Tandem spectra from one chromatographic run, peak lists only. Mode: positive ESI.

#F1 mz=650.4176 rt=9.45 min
215.0582 11
271.0833 17
295.1035 11
321.2404 29
332.1424 17
334.1576 17
350.1542 28
351.1725 12
353.1780 27
355.1752 13
370.1881 20
371.1887 100
372.1892 18
373.1885 22

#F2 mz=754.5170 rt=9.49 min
184.0740 4
438.2634 12
439.2585 3
456.2725 100
457.2772 27
458.2749 8

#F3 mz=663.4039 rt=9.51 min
133.0991 8
149.1308 13
307.2271 8
321.2408 49
322.2388 15
343.2258 14
355.2139 12
363.2859 100
364.2892 30
367.2141 14
526.2217 10
601.2238 28
602.2286 21
603.2368 12

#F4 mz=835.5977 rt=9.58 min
261.2193 4
321.2757 5
373.2383 17
484.3543 8
485.3601 100
486.3653 25
487.3756 3
573.4863 14
574.4909 8
833.4965 6

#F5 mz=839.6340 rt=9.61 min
377.2664 4
483.3504 4
484.3516 12
485.3604 100
486.3662 33
487.3644 6

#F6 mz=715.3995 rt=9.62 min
184.0795 3
203.0574 2
247.1256 2
306.2776 2
307.2306 3
361.2715 5
377.2673 10
378.2699 2
465.2120 8
466.2082 4
491.2603 24
492.2672 8
553.3476 2
715.4028 100

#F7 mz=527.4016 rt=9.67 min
98.9749 22
116.9850 4
168.1143 5
189.1226 100
190.1249 3
191.1211 3
198.1282 55
210.1338 3
321.2792 5
335.2231 9
358.2629 42
358.7667 19
377.2350 34
378.2399 6

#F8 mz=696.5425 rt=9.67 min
189.1222 24
198.1276 21
358.2635 81
358.7654 39
359.2679 10
361.2711 100
362.2749 10
377.2373 8

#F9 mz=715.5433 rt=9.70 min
361.2716 62
362.2747 14
377.2662 100
378.2697 24
395.2099 3

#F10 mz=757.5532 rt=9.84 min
183.0672 6
184.0747 68
231.1751 6
375.2486 18
377.2650 70
378.2609 8
379.2709 11
399.2460 9
400.2545 15
401.2646 11
403.2828 100
404.2473 6
404.2874 28
405.2906 7

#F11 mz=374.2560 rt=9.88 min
95.0831 4
109.0987 4
112.9909 4
121.1008 4
131.0019 27
133.0964 4
147.1158 4
149.0133 26
167.0253 4
263.2383 6
319.1958 41
320.1979 10
337.2075 100
338.2088 19

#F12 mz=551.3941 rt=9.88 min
95.0853 6
131.0015 14
149.0117 17
167.0255 5
197.1202 27
263.2376 13
319.1933 42
320.1961 6
337.2061 100
337.2719 8
338.2137 11
374.2584 13
374.7620 7
393.2272 8

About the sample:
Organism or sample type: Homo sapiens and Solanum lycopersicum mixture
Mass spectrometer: maXis
Serum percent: 0
Extract: 70/30 methanol/water, SPE Oasis HLB
Material: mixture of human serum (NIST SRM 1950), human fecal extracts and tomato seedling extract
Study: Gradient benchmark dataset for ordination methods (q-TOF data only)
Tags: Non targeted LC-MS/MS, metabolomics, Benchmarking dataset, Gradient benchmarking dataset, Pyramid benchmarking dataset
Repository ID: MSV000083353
